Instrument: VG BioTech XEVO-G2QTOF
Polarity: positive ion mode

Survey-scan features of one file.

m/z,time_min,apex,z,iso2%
276.867,0.81,3.6e2,-,-
922.549,0.81,2.9e2,-,-
376.805,0.82,7.0e2,-,-
1006.517,0.82,5.7e2,1,-
1005.522,0.82,5.3e2,-,-
694.689,0.82,4.7e2,-,-
948.557,0.82,4.2e2,-,-
996.540,0.82,3.5e2,1,-
1300.389,0.82,7.0e2,1,-
1090.486,0.82,4.9e2,1,-
1214.426,0.82,4.9e2,-,-
1133.448,0.82,4.1e2,-,-
1081.488,0.82,3.8e2,1,48
798.605,0.82,3.7e2,-,-
1215.453,0.82,3.2e2,-,-
1039.501,0.82,3.1e2,-,-
1386.345,0.82,3.0e2,-,-
1046.498,0.82,7.1e2,-,-
459.775,0.82,6.6e2,-,-
610.722,0.82,4.7e2,-,-
1258.411,0.82,4.7e2,-,-
1218.423,0.82,4.2e2,-,-
1091.475,0.82,3.9e2,-,-
778.637,0.82,3.3e2,-,-
1175.430,0.82,3.2e2,-,-
966.531,0.82,5.2e2,-,-
1174.441,0.82,4.6e2,1,-
1384.353,0.82,4.5e2,-,-
1004.519,0.82,4.2e2,-,-
1134.473,0.82,3.7e2,-,-
1208.433,0.82,3.5e2,-,-
1130.486,0.82,3.2e2,-,-
1215.412,0.82,3.1e2,-,-
123.927,0.82,3.0e2,-,-
956.558,0.82,4.1e2,-,-
913.574,0.82,4.0e2,1,-
1089.480,0.82,3.8e2,-,-
714.653,0.82,3.8e2,-,-
864.601,0.82,3.7e2,-,-
998.541,0.82,3.4e2,-,-
862.598,0.82,3.0e2,-,-
1382.344,0.82,2.8e2,1,-
880.561,0.83,7.1e2,-,-
210.883,0.83,5.8e2,-,-
1216.396,0.83,4.4e2,-,-
1048.470,0.83,3.9e2,-,-
1047.478,0.83,3.3e2,-,-
1131.476,0.83,5.9e2,-,-
966.551,0.83,4.3e2,-,-
630.686,0.83,4.3e2,-,-
694.677,0.83,4.0e2,-,-
1042.493,0.83,3.6e2,-,-
603.768,0.83,3.2e2,-,-
955.537,0.83,3.0e2,-,-
965.528,0.83,3.4e2,-,-
958.516,0.83,3.3e2,-,-
798.628,0.83,3.1e2,-,-
358.836,0.83,6.1e2,-,-
616.679,0.83,5.2e2,-,-
351.886,0.83,4.5e2,-,-
952.524,0.83,3.4e2,-,-
916.542,0.83,3.1e2,-,-
1085.467,0.83,3.0e2,-,-
1122.445,0.83,2.9e2,-,-
517.809,0.83,5.7e2,-,-
1290.388,0.83,2.8e2,-,-
518.730,0.83,2.8e2,-,-
210.880,0.84,5.7e2,-,-
1120.446,0.84,4.5e2,-,-
868.553,0.84,4.1e2,-,-
516.731,0.84,4.0e2,-,-
995.505,0.84,3.3e2,-,-
208.977,0.84,3.0e2,-,-
536.707,0.84,5.9e2,-,-
618.675,0.84,5.1e2,-,-
784.587,0.84,3.3e2,-,-
870.542,0.84,6.7e2,-,-
364.782,0.84,5.4e2,-,-
1038.467,0.84,4.5e2,-,-
784.604,0.84,4.4e2,-,-
702.625,0.84,3.9e2,-,-
786.574,0.84,3.9e2,-,-
954.504,0.84,3.9e2,-,-
700.642,0.84,3.6e2,-,-
235.911,0.84,3.4e2,-,-
872.542,0.84,2.8e2,-,-
452.740,0.84,4.7e2,-,-
692.595,0.84,4.2e2,-,-
593.742,0.84,3.6e2,-,-
944.470,0.84,2.8e2,-,-
265.931,0.84,6.9e2,-,-
284.819,0.84,6.6e2,-,-
616.654,0.84,5.6e2,-,-
319.875,0.84,4.3e2,-,-
267.919,0.84,3.7e2,-,-
390.912,0.84,6.9e2,-,-
264.846,0.84,4.7e2,-,-
591.736,0.84,4.6e2,-,-
606.641,0.84,3.5e2,-,-
512.652,0.84,3.3e2,-,-
196.856,0.85,7.3e2,-,-
151.949,0.85,6.9e2,-,-
450.730,0.85,6.6e2,-,-
440.720,0.85,5.0e2,-,-
333.892,0.85,4.6e2,-,-
390.901,0.85,4.3e2,-,-
512.645,0.85,6.9e2,-,-
516.644,0.85,5.1e2,-,-
198.854,0.85,4.9e2,-,-
339.854,0.85,4.3e2,-,-
195.983,0.85,3.9e2,-,-
195.977,0.85,6.3e2,-,-
321.837,0.85,5.4e2,-,-
296.060,0.85,4.6e2,-,-
116.890,0.85,3.6e2,-,-
262.759,0.85,7.4e2,-,-
334.691,0.85,7.2e2,-,-
323.844,0.85,7.2e2,-,-
338.686,0.86,7.5e2,-,-
175.118,0.86,7.2e2,-,-
279.049,0.86,6.9e2,-,-
484.555,0.86,4.1e2,-,-
488.548,0.86,3.3e2,-,-
222.029,0.86,3.1e2,-,-
106.050,0.86,7.0e2,-,-
337.858,0.86,6.8e2,-,-
167.022,0.86,6.6e2,-,-
360.720,0.86,3.9e2,-,-
249.041,0.86,3.6e2,-,-
395.782,0.86,3.6e2,-,-
296.922,0.86,3.2e2,-,-
263.927,0.86,6.1e2,-,-
223.986,0.86,4.8e2,-,-
105.112,0.86,3.2e2,-,-
304.152,0.87,5.3e2,-,-
225.972,0.87,4.1e2,-,-
397.859,0.87,5.1e2,-,-
184.073,0.87,5.3e2,-,-
298.994,0.87,3.8e2,-,-
423.945,0.88,4.1e2,-,-
399.141,0.88,3.4e2,-,-
85.028,0.88,2.8e2,-,-
249.038,0.88,5.6e2,-,-
120.065,0.88,5.1e2,-,-
177.108,0.88,3.1e2,-,-
113.071,0.88,6.0e2,-,-
104.070,0.88,5.1e2,-,-
399.147,0.89,2.8e2,-,-
134.043,0.89,3.7e2,-,-
128.951,0.90,5.2e2,-,-
357.249,0.90,4.6e2,-,-
115.087,0.90,6.6e2,-,-
143.081,0.91,4.6e2,-,-
274.938,0.91,3.5e2,-,-
118.085,0.91,6.7e2,-,-
128.950,0.91,4.8e2,-,-
290.970,0.91,3.1e2,-,-
130.966,0.92,7.3e2,-,-
305.967,0.92,4.5e2,-,-
114.972,0.92,3.5e2,-,-
139.058,0.92,3.3e2,-,-
331.891,0.92,3.7e2,-,-
145.051,0.92,2.8e2,-,-
158.962,0.92,3.6e2,-,-
353.085,0.92,7.4e2,-,-
274.943,0.92,2.9e2,-,-
203.049,0.93,5.8e2,-,-
293.066,0.93,2.9e2,-,-
139.041,0.93,2.9e2,-,-
353.079,0.93,3.5e2,-,-
157.012,0.93,3.0e2,-,-
117.074,0.93,5.3e2,-,-
476.158,0.93,3.6e2,-,-
225.014,0.93,3.3e2,-,-
517.009,0.94,3.0e2,-,-
99.042,0.94,3.0e2,-,-
323.977,0.94,2.8e2,-,-
411.162,0.94,7.0e2,-,-
409.146,0.94,4.8e2,-,-
106.050,0.94,4.3e2,-,-
139.038,0.94,5.9e2,-,-
306.005,0.94,5.8e2,-,-
131.032,0.94,4.2e2,-,-
664.110,0.94,3.3e2,-,-
279.053,0.94,3.1e2,-,-
111.043,0.94,7.1e2,-,-
163.059,0.94,5.5e2,-,-
115.039,0.94,4.0e2,-,-
433.023,0.94,3.6e2,-,-
233.986,0.94,3.6e2,-,-
95.050,0.94,2.8e2,-,-
109.028,0.94,5.2e2,-,-
69.033,0.94,5.0e2,-,-
495.017,0.94,4.5e2,-,-
370.082,0.94,3.4e2,-,-
245.082,0.95,7.5e2,-,-
265.109,0.95,7.0e2,-,-
203.053,0.95,5.9e2,-,-
134.044,0.95,5.9e2,-,-
739.159,0.95,5.8e2,-,-
